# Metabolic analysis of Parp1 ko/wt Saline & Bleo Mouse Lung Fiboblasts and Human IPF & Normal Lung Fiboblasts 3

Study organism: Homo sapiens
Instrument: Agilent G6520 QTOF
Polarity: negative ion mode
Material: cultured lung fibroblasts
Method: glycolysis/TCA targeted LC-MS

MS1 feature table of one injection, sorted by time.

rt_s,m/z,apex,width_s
1707,174.060,4.9e2,9
1708,223.019,8.0e2,13
1708,151.052,7.9e2,41
1708,347.087,5.2e2,22
1708,1036.039,4.9e2,13
1709,281.246,8.4e2,7
1709,195.031,7.5e2,32
1709,219.844,5.1e2,4
1710,271.086,7.7e2,8
1711,255.823,7.9e2,26
1712,387.023,5.8e2,13
1712,962.992,5.4e2,14
1712,347.009,5.2e2,32
1713,209.936,8.7e2,8
1713,129.091,7.6e2,25
1714,195.905,8.7e2,18
1714,209.933,8.5e2,58
1714,262.063,5.6e2,12
1715,297.151,8.3e2,42
1715,309.174,6.0e2,57
1716,118.968,5.4e2,12
1716,292.888,5.1e2,22
1716,174.056,4.9e2,11
1717,177.037,1.0e3,25
1717,176.893,6.4e2,7
1718,444.969,5.4e2,30
1719,258.920,1.1e3,19
1719,269.245,7.8e2,8
1719,305.018,6.6e2,16
1719,884.003,5.8e2,10
1719,603.958,5.7e2,70
1719,351.220,5.4e2,15
1720,305.022,9.5e2,10
1720,330.919,7.2e2,21
1720,234.919,5.6e2,17
1720,181.008,5.0e2,11
1721,242.217,8.0e2,9
1721,487.285,6.8e2,9
1721,271.222,5.0e2,11
1723,339.031,7.5e2,39
1723,176.987,6.8e2,44
1723,195.035,6.2e2,8
1724,271.086,6.6e2,8
1724,388.129,6.1e2,15
1724,380.990,5.9e2,6
1724,157.085,5.0e2,15
1725,255.819,5.9e2,6
1726,271.159,9.5e2,8
1726,265.145,9.5e2,15
1726,116.071,6.8e2,22
1726,757.982,6.1e2,13
1726,234.924,5.6e2,11
1726,219.845,5.5e2,25
1726,982.412,5.2e2,6
1727,156.943,4.8e2,17
1728,242.219,7.3e2,6
1728,249.157,5.9e2,20
1728,309.169,5.5e2,7
1728,138.018,5.0e2,13
1729,155.946,6.9e2,24
1729,858.974,5.3e2,48
1729,487.289,5.0e2,11
1730,305.020,1.1e3,13
1730,281.249,9.1e2,11
1730,994.026,6.2e2,19
1730,984.983,5.5e2,7
1731,223.021,9.5e2,37
1731,209.067,8.4e2,26
1731,1046.006,8.4e2,13
1731,357.929,7.3e2,23
1731,603.953,7.2e2,11
1731,271.082,7.2e2,14
1731,785.978,6.9e2,10
1731,185.150,6.7e2,10
1731,305.245,6.6e2,11
1731,828.987,6.4e2,15
1731,250.980,6.3e2,8
1731,593.979,5.8e2,27
1731,450.102,5.6e2,12
1731,960.995,4.9e2,9
1732,423.089,8.6e2,24
1732,339.027,6.4e2,14
1732,603.959,5.9e2,12
1732,882.020,5.8e2,28
1732,236.175,5.5e2,16
1734,211.063,6.2e2,20
1734,257.818,6.0e2,19
1734,347.083,5.3e2,14
1734,279.159,5.3e2,9
1734,233.924,5.1e2,12
1735,258.922,8.7e2,18
1735,327.014,5.4e2,7
1736,271.154,9.1e2,43
1736,195.030,7.7e2,14
1736,192.069,5.5e2,13
1736,984.972,5.3e2,12
1737,262.063,8.3e2,14
1737,192.957,7.9e2,6
1737,223.023,6.8e2,9
1737,187.097,5.8e2,40
1738,255.822,7.4e2,23
1738,330.913,5.6e2,13
1738,757.974,5.3e2,8
1739,725.521,6.1e2,20
1739,279.164,5.8e2,12
1739,909.054,5.0e2,29
1740,158.081,5.2e2,11
1741,177.040,8.1e2,33
1741,269.244,7.8e2,20
1741,250.976,5.9e2,12
1743,136.931,1.1e3,26
1743,345.086,1.1e3,53
1743,262.059,6.8e2,16
1743,270.939,6.2e2,32
1743,211.068,6.2e2,8
1744,299.006,8.1e2,7
1745,999.013,9.8e2,53
1745,828.982,8.2e2,13
1745,286.102,6.2e2,18
1745,757.980,5.9e2,24
1746,151.052,7.9e2,44
1746,234.921,7.6e2,14
1746,388.133,5.5e2,28
1747,288.906,8.1e2,32
1748,270.937,6.7e2,16
1749,693.969,1.0e3,9
1749,112.984,7.3e2,28
1749,191.018,5.3e2,20
1749,329.092,5.2e2,28
1749,256.991,5.2e2,13
1751,487.285,5.8e2,30
1751,271.223,5.0e2,9
1751,325.177,4.8e2,9
1752,715.975,8.3e2,14
1752,435.083,7.9e2,55
1752,292.891,6.1e2,20
1752,345.009,5.8e2,16
1752,380.987,5.4e2,9
1752,984.990,5.2e2,11
1753,174.989,9.5e2,48
1753,357.930,8.2e2,11
1753,709.940,7.4e2,24
1753,150.935,6.7e2,35
1753,1010.020,5.9e2,121
1754,211.063,7.4e2,32
1754,199.169,6.3e2,16
1754,113.020,5.5e2,77
1755,183.004,6.0e2,40
1756,195.033,9.2e2,16
1756,262.063,8.4e2,9
1756,223.022,7.8e2,18
1756,387.014,4.8e2,21
1757,176.991,8.1e2,9
1757,174.056,6.2e2,4
1757,250.979,5.8e2,6
1757,225.076,5.7e2,10
1758,257.815,4.9e2,10
1760,130.087,6.6e2,53
1760,137.890,5.9e2,29
1761,316.060,7.7e2,68
1761,249.974,5.4e2,12
1762,345.089,9.5e2,13
1762,242.218,8.6e2,21
1763,195.904,1.0e3,147
1763,209.069,6.7e2,15
1763,481.965,5.4e2,5
1764,347.007,1.1e3,14
1764,968.997,6.6e2,24
1764,262.056,5.2e2,8
1765,288.912,7.3e2,17
1765,423.089,6.9e2,14
1766,297.152,8.2e2,37
1766,177.041,7.7e2,7
1767,250.037,8.3e2,61
1767,608.603,6.6e2,8
1768,177.035,7.9e2,12
1768,158.083,7.1e2,24
1769,271.157,1.1e3,24
1769,345.087,1.0e3,16
1769,255.821,6.7e2,8
1769,336.896,5.6e2,11
1770,272.882,7.7e2,16
1770,181.004,5.3e2,6
1771,715.966,1.0e3,17
1771,1008.002,1.0e3,42
1771,603.960,8.9e2,24
1771,357.930,8.6e2,19
1771,223.022,8.6e2,29
1771,325.185,8.1e2,23
1771,593.976,6.5e2,29
1771,952.018,6.1e2,12
1771,183.005,5.9e2,24
1771,481.966,5.6e2,23
1771,270.939,5.5e2,8
1771,470.251,5.4e2,14
1771,322.962,5.1e2,15
1771,176.989,5.1e2,7
1771,858.980,5.0e2,16
1772,174.990,9.6e2,46
1772,884.002,7.6e2,30
